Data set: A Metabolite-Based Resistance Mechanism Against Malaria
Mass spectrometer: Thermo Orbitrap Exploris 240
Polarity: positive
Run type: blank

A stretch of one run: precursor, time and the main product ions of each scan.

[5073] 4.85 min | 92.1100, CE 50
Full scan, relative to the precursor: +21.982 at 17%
```text
1) 46.064|76
2) 47.053|100
3) 92.110|55
```

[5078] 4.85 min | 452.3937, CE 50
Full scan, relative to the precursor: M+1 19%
```text
1) 89.060|100
2) 110.129|56
3) 165.053|58
4) 283.146|58
```

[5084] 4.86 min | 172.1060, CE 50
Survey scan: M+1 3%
```text
1) 109.074|10
2) 113.069|2
3) 126.101|100
4) 137.069|2
5) 172.106|3
```

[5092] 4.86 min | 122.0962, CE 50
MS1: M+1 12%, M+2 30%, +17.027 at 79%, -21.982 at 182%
```text
1) 53.011|5
2) 56.991|6
3) 65.904|5
4) 70.006|6
5) 100.033|6
6) 122.096|100
```

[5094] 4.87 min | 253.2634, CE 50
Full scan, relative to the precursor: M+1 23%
```text
1) 50.812|19
2) 85.076|21
3) 138.275|19
4) 203.036|19
5) 253.264|100
```

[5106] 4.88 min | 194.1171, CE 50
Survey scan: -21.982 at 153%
```text
1) 107.049|21
2) 127.867|15
3) 135.044|100
4) 194.118|53
```

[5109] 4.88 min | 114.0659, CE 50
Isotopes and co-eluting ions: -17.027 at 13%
```text
1) 44.049|86
2) 93.105|14
3) 114.066|100
```

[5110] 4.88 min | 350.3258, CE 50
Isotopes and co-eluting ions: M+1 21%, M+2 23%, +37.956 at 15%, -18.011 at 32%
```text
1) 60.582|73
2) 83.876|100
3) 84.409|83
4) 94.416|73
5) 94.819|80
6) 95.975|85
7) 102.006|75
8) 120.466|74
```

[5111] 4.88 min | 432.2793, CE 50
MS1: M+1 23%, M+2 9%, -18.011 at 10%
```text
1) 76.881|81
2) 89.060|100
3) 101.875|87
4) 104.727|95
5) 137.662|78
```

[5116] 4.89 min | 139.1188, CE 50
```text
1) 46.064|3
2) 47.053|12
3) 92.110|100
4) 121.040|2
5) 139.121|10
```

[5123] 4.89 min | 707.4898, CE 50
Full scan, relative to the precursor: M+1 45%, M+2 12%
```text
1) 111.214|94
2) 281.359|100
3) 292.371|100
```

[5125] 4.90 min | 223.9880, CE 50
```text
1) 63.500|100
2) 65.583|96
3) 86.599|90
```

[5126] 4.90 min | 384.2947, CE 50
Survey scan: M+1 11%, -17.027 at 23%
```text
1) 59.049|100
2) 69.617|78
3) 73.519|88
4) 91.139|81
5) 95.661|76
6) 96.400|74
7) 212.501|87
8) 337.535|73
```

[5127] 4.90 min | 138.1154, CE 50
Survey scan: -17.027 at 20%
```text
1) 54.911|21
2) 91.107|100
3) 92.110|33
```

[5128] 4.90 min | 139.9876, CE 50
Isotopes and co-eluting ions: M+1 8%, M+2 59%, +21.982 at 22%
```text
1) 42.663|39
2) 45.721|39
3) 55.153|39
4) 60.489|39
5) 104.664|43
6) 112.647|41
7) 116.738|42
8) 116.971|100
```

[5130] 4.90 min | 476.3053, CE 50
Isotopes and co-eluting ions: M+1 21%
```text
1) 89.060|100
2) 94.990|56
3) 266.250|62
4) 325.207|66
```

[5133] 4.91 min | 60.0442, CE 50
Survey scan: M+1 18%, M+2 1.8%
```text
1) 42.034|2
2) 43.018|36
3) 60.044|100
```

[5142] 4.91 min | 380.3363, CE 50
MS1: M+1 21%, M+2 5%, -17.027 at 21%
```text
1) 62.179|93
2) 63.181|100
3) 65.778|79
4) 67.233|85
5) 85.482|91
6) 188.031|93
```

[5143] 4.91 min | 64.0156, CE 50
```text
1) 40.524|94
2) 43.051|100
```

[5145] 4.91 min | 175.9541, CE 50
```text
1) 45.232|94
2) 64.260|92
3) 124.216|100
```

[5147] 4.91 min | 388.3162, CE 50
```text
1) 59.060|100
2) 64.745|88
3) 69.090|94
4) 102.527|75
5) 202.516|90
6) 239.015|90
```

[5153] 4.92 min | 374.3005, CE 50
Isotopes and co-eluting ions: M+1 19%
```text
1) 50.682|98
2) 56.664|90
3) 59.298|88
4) 68.535|100
5) 80.121|90
6) 122.611|88
7) 154.764|93
8) 263.563|89
```

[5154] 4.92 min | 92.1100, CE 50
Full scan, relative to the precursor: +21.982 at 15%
```text
1) 46.064|42
2) 47.053|100
3) 49.436|20
4) 76.515|19
5) 81.855|20
6) 92.110|92
```

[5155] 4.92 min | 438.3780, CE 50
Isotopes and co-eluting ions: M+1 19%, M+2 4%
```text
1) 56.999|64
2) 89.060|100
3) 121.947|64
4) 218.513|83
```

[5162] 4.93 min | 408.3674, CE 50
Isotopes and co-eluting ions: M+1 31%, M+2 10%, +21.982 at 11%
```text
1) 52.316|76
2) 58.067|86
3) 71.785|74
4) 91.348|81
5) 91.904|82
6) 200.356|82
7) 228.427|100
```

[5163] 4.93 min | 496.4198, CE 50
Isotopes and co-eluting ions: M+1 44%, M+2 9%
```text
1) 54.632|93
2) 73.742|79
3) 132.694|81
4) 138.642|81
5) 237.602|80
6) 331.604|100
7) 346.616|81
8) 362.095|90
```

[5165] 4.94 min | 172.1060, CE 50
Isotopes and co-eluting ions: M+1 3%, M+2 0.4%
```text
1) 99.090|2
2) 109.074|10
3) 113.069|2
4) 126.101|100
5) 137.070|2
6) 172.106|3
```

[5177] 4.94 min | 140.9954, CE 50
```text
1) 56.911|42
2) 58.933|69
3) 116.971|52
4) 117.970|100
```

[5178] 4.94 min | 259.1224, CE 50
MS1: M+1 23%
```text
1) 76.129|46
2) 91.177|43
3) 94.981|44
4) 120.150|49
5) 167.073|100
```

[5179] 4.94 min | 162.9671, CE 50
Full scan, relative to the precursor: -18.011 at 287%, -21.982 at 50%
```text
1) 40.514|86
2) 50.618|84
3) 54.991|80
4) 94.941|92
5) 110.714|87
6) 139.494|87
7) 161.299|100
```

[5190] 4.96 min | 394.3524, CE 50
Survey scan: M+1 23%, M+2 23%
```text
1) 59.422|59
2) 89.060|88
3) 112.579|56
4) 273.176|55
5) 394.349|100
```

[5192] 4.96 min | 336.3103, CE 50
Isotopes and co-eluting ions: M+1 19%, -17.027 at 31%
```text
1) 68.987|71
2) 94.988|100
3) 108.039|70
4) 235.127|75
```

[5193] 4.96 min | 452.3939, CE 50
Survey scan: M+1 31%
```text
1) 84.879|42
2) 89.060|100
3) 230.192|43
4) 425.028|52
```

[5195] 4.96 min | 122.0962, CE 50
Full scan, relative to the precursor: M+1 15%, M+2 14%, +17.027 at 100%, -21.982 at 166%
```text
1) 59.696|7
2) 71.203|7
3) 89.600|8
4) 98.307|7
5) 122.096|100
```

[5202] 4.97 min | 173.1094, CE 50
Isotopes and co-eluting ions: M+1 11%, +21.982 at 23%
```text
1) 58.318|14
2) 66.206|12
3) 69.874|12
4) 104.923|13
5) 117.460|11
6) 126.101|38
7) 127.104|100
```

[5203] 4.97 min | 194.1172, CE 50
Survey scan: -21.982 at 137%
```text
1) 51.000|23
2) 58.065|27
3) 135.044|100
4) 194.117|48
```

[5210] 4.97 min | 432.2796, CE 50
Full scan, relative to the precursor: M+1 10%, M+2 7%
```text
1) 51.299|78
2) 52.019|100
3) 89.060|90
4) 94.752|92
5) 129.525|87
6) 133.273|94
7) 314.104|84
```

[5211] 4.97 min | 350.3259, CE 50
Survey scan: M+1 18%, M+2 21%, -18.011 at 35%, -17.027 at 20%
```text
1) 51.681|100
2) 79.425|78
3) 83.159|86
4) 87.863|83
5) 154.755|84
```

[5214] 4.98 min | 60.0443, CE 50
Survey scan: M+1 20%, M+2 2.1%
```text
1) 42.034|2
2) 43.018|34
3) 60.044|100
```

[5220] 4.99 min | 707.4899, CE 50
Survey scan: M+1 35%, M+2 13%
```text
1) 187.954|87
2) 219.546|79
3) 662.305|100
```

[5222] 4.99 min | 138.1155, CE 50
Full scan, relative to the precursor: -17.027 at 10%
```text
1) 50.638|18
2) 63.765|20
3) 91.107|100
4) 92.110|46
```

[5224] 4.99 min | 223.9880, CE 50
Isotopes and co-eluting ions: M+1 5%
```text
1) 50.709|95
2) 58.546|89
3) 63.660|100
4) 72.057|95
5) 127.200|91
```

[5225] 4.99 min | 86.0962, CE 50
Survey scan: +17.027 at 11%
```text
1) 44.049|38
2) 86.097|100
```

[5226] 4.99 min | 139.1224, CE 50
```text
1) 46.064|5
2) 47.053|13
3) 92.110|100
4) 121.040|2
5) 139.121|6
```

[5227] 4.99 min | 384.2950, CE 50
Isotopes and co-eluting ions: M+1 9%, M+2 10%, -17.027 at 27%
```text
1) 58.878|72
2) 59.049|100
3) 60.723|77
4) 95.938|80
5) 342.278|98
```

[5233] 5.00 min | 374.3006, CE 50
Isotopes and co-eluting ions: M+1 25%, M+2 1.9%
```text
1) 54.021|96
2) 132.822|91
3) 172.027|100
4) 178.851|98
5) 288.982|99
```

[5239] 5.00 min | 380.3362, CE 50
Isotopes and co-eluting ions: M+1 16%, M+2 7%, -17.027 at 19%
```text
1) 57.045|100
2) 83.876|91
3) 134.924|94
4) 139.100|87
```

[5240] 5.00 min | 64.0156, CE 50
```text
1) 41.684|76
2) 42.050|92
3) 43.568|79
4) 44.066|81
5) 44.282|77
6) 44.414|82
7) 46.504|78
8) 52.519|83
9) 52.801|89
10) 60.166|100
```

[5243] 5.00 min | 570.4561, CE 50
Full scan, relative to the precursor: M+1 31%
```text
1) 89.060|100
2) 119.237|62
3) 152.931|74
4) 548.098|65
```

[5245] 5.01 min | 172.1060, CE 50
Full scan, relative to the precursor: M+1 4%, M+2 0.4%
```text
1) 67.054|2
2) 99.090|2
3) 109.074|11
4) 113.069|3
5) 126.101|100
6) 137.069|3
7) 172.106|4
```

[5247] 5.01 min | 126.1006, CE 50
```text
1) 97.074|5
2) 99.090|9
3) 109.074|28
4) 116.066|4
5) 126.101|100
```

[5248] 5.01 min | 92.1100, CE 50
```text
1) 42.034|14
2) 46.064|45
3) 47.053|100
4) 92.110|68
```

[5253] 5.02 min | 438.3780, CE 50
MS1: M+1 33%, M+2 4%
```text
1) 89.060|100
2) 122.062|82
3) 177.104|87
4) 235.155|85
```

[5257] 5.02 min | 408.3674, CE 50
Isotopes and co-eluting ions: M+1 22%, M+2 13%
```text
1) 62.458|91
2) 69.290|100
3) 73.275|81
4) 155.027|99
```

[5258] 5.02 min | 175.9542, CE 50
```text
1) 44.531|85
2) 44.992|82
3) 79.189|97
4) 83.257|100
5) 94.862|87
6) 103.226|84
7) 109.696|94
8) 167.262|97
```

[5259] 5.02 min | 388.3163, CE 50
```text
1) 58.488|62
2) 60.840|50
3) 66.433|52
4) 75.446|50
5) 89.060|100
6) 100.209|65
7) 119.651|50
8) 126.347|52
9) 162.646|49
10) 351.589|57
```

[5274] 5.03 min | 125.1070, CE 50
```text
1) 59.039|11
2) 68.879|10
3) 125.107|100
```

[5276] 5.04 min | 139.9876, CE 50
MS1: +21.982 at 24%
```text
1) 47.017|66
2) 48.946|83
3) 54.719|55
4) 58.341|57
5) 81.691|59
6) 84.452|58
7) 116.972|100
```

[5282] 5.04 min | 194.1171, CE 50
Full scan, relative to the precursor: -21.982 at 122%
```text
1) 58.065|48
2) 135.044|100
3) 185.996|22
4) 194.118|88
```

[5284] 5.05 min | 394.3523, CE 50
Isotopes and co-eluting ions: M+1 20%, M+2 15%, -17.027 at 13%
```text
1) 62.709|89
2) 92.244|97
3) 290.841|100
```

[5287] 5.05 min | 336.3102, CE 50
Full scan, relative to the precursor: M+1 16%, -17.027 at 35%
```text
1) 57.867|79
2) 62.074|100
3) 77.217|78
4) 96.541|79
5) 100.500|81
6) 144.710|84
```

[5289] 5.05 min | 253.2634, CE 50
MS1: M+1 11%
```text
1) 85.870|21
2) 103.952|22
3) 198.898|24
4) 253.262|100
```

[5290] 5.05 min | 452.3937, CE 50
```text
1) 53.546|51
2) 59.553|56
3) 60.431|58
4) 73.506|46
5) 89.060|100
6) 104.889|60
7) 131.597|53
```

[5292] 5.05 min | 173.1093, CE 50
```text
1) 43.386|100
2) 51.410|93
3) 62.690|83
4) 77.350|87
5) 78.163|96
6) 106.965|88
7) 156.881|83
```

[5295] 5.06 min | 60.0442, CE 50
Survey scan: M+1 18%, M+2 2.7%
```text
1) 42.034|1
2) 43.018|37
3) 60.044|100
```

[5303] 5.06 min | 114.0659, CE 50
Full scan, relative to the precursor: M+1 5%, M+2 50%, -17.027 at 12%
```text
1) 44.049|100
2) 114.066|98
```

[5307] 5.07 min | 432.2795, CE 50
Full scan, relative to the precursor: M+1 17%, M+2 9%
```text
1) 54.540|82
2) 96.335|98
3) 162.430|91
4) 180.413|100
5) 305.177|90
```

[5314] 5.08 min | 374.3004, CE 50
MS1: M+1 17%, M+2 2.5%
```text
1) 61.979|100
2) 67.112|85
3) 85.425|81
4) 95.224|78
5) 99.836|89
6) 370.408|95
```

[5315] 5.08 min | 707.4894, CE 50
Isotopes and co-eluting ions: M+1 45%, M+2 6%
```text
1) 218.829|86
2) 235.757|78
3) 298.889|81
4) 387.060|81
5) 452.160|90
6) 553.755|100
```

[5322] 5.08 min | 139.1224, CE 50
```text
1) 46.064|5
2) 47.053|14
3) 92.110|100
4) 139.120|5
```

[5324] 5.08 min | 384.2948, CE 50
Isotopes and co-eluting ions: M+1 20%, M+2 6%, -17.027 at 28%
```text
1) 59.049|100
2) 67.235|92
3) 79.575|84
4) 94.438|78
5) 111.973|80
6) 205.842|84
7) 351.538|87
```

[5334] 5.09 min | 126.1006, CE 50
```text
1) 109.074|29
2) 126.101|100
```

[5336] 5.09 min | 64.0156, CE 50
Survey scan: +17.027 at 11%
```text
1) 41.856|97
2) 57.469|100
```

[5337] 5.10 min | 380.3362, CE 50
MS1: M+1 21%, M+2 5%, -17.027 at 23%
```text
1) 77.154|91
2) 79.585|88
3) 189.760|100
4) 307.056|96
5) 313.362|77
```

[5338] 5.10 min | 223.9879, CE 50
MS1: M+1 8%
```text
1) 84.426|100
2) 104.807|86
```

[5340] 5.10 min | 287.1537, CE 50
```text
1) 55.936|22
2) 81.070|21
3) 97.005|46
4) 177.068|66
5) 180.081|100
6) 198.166|22
```

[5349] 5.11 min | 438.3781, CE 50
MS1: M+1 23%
```text
1) 50.626|74
2) 56.155|81
3) 107.494|100
4) 159.084|78
5) 180.584|89
6) 193.971|73
7) 202.181|83
8) 205.465|85
9) 216.505|75
10) 220.498|73
```

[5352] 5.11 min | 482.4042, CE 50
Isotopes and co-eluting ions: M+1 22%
```text
1) 56.728|61
2) 89.060|100
3) 96.421|47
4) 106.855|52
5) 107.150|50
6) 185.720|51
```

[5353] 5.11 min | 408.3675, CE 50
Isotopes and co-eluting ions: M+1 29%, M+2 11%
```text
1) 54.875|92
2) 56.142|91
3) 136.313|89
4) 157.914|94
5) 199.436|100
6) 203.669|87
```

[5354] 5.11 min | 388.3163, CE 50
```text
1) 78.299|95
2) 79.597|100
3) 94.836|90
4) 309.253|99
```

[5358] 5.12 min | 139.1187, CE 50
```text
1) 46.064|4
2) 47.053|12
3) 92.110|100
4) 139.120|7
```

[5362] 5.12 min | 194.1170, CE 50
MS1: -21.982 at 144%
```text
1) 58.065|30
2) 135.044|100
3) 194.118|81
```

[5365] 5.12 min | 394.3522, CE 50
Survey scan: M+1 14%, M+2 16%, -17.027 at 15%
```text
1) 55.845|73
2) 62.627|64
3) 63.495|70
4) 66.726|79
5) 97.552|58
6) 195.287|65
7) 394.347|100
```

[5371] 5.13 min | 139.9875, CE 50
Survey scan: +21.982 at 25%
```text
1) 57.935|83
2) 93.116|37
3) 116.972|100
```

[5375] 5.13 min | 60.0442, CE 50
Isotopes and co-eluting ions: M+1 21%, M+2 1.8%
```text
1) 42.034|2
2) 43.018|35
3) 60.044|100
```

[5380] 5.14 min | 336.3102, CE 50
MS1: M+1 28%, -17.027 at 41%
```text
1) 51.312|100
2) 60.375|95
3) 67.068|78
4) 144.319|86
5) 182.570|85
```

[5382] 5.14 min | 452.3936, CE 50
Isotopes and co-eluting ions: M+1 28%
```text
1) 81.057|49
2) 89.060|100
3) 284.853|47
4) 333.149|46
```

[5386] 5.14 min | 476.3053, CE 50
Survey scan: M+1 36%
```text
1) 97.039|78
2) 223.256|83
3) 407.787|100
4) 409.991|93
```

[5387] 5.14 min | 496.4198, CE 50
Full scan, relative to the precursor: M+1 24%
```text
1) 89.060|100
2) 163.740|95
```

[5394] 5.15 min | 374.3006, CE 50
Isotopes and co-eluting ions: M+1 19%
```text
1) 68.504|98
2) 71.491|95
3) 84.666|92
4) 84.726|83
5) 112.308|84
6) 133.953|100
7) 207.386|99
```

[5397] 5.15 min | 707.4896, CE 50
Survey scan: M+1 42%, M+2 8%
```text
1) 74.823|87
2) 77.343|73
3) 122.577|86
4) 156.799|76
5) 322.306|82
6) 558.924|100
7) 586.093|82
```

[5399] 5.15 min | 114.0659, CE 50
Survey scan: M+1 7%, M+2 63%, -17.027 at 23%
```text
1) 44.050|96
2) 79.087|15
3) 81.053|13
4) 91.876|13
5) 114.066|100
```

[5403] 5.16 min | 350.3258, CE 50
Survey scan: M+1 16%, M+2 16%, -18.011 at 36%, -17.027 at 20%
```text
1) 76.278|100
2) 82.121|79
3) 93.643|85
4) 128.599|85
5) 132.601|92
6) 167.555|85
7) 176.480|94
8) 231.968|94
```

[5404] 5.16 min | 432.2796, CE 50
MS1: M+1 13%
```text
1) 89.060|99
2) 161.549|83
3) 199.637|100
```

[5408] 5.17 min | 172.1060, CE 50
```text
1) 67.054|30
2) 109.074|11
3) 109.101|21
4) 126.101|100
```

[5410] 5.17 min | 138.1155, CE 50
```text
1) 47.053|13
2) 65.921|9
3) 91.107|100
4) 92.110|49
```

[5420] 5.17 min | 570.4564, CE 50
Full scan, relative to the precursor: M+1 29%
```text
1) 89.059|100
2) 95.075|79
3) 306.937|62
4) 349.312|61
```

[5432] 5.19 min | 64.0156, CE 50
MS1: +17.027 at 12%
```text
1) 44.612|100
2) 56.244|95
```

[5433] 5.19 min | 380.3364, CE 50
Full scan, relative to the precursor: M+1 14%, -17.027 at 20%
```text
1) 52.973|71
2) 105.288|69
3) 138.886|100
4) 236.295|81
```

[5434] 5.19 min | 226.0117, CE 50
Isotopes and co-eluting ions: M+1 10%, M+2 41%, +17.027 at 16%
```text
1) 107.613|100
2) 124.483|91
```

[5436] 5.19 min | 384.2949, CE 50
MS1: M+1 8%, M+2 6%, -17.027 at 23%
```text
1) 53.675|63
2) 59.049|100
3) 61.157|69
4) 88.944|68
5) 102.349|67
6) 115.587|75
7) 127.587|81
8) 144.417|65
9) 164.234|76
10) 301.874|70
```

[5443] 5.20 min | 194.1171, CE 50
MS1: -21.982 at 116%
```text
1) 58.065|46
2) 107.049|21
3) 135.044|100
4) 194.118|73
```

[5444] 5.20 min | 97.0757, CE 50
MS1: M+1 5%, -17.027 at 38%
```text
1) 53.055|6
2) 97.076|100
```

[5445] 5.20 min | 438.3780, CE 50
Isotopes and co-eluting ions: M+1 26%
```text
1) 89.060|100
2) 120.126|59
3) 198.936|66
4) 234.998|57
```

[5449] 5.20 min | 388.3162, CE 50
```text
1) 56.040|57
2) 89.060|100
3) 96.043|57
4) 347.363|72
```

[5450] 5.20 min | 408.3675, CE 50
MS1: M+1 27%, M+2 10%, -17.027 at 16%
```text
1) 55.346|100
2) 61.104|86
3) 61.715|90
4) 79.344|80
5) 79.477|87
6) 179.691|86
```

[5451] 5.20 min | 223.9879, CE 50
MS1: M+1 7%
```text
1) 88.828|90
2) 140.288|100
3) 155.975|95
```

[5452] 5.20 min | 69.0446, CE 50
```text
1) 45.018|19
2) 69.045|100
```

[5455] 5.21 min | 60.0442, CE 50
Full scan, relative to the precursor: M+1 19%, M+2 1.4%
```text
1) 42.034|1
2) 43.018|36
3) 60.044|100
```

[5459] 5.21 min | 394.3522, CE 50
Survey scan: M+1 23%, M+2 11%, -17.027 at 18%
```text
1) 55.043|77
2) 86.123|81
3) 105.067|89
4) 185.927|82
5) 213.064|78
6) 223.234|85
7) 323.256|100
```

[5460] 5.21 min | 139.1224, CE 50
```text
1) 46.064|4
2) 47.053|14
3) 92.110|100
4) 139.121|7
```

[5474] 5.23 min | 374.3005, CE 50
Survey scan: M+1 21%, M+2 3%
```text
1) 64.915|87
2) 102.896|95
3) 107.082|84
4) 155.124|100
5) 199.899|91
6) 244.127|91
7) 297.734|86
8) 335.218|85
9) 339.919|85
10) 351.878|85
```

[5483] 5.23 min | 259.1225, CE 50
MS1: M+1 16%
```text
1) 75.153|32
2) 86.712|26
3) 95.004|24
4) 167.073|100
5) 187.835|30
```

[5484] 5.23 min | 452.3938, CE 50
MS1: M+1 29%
```text
1) 57.069|51
2) 89.060|100
3) 93.107|50
4) 94.921|52
5) 286.246|56
```

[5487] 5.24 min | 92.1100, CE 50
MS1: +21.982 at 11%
```text
1) 46.064|36
2) 47.053|88
3) 53.077|16
4) 58.981|20
5) 92.110|100
```

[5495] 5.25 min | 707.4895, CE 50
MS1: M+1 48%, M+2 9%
```text
1) 84.327|96
2) 125.780|98
3) 129.565|84
4) 255.910|100
```

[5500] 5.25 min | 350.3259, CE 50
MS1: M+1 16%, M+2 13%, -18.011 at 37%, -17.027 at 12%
```text
1) 51.421|88
2) 51.668|80
3) 59.918|79
4) 114.504|85
5) 174.917|100
6) 200.751|91
```

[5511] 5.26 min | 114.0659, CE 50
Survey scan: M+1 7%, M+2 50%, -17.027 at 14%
```text
1) 44.049|91
2) 100.001|16
3) 114.066|100
```
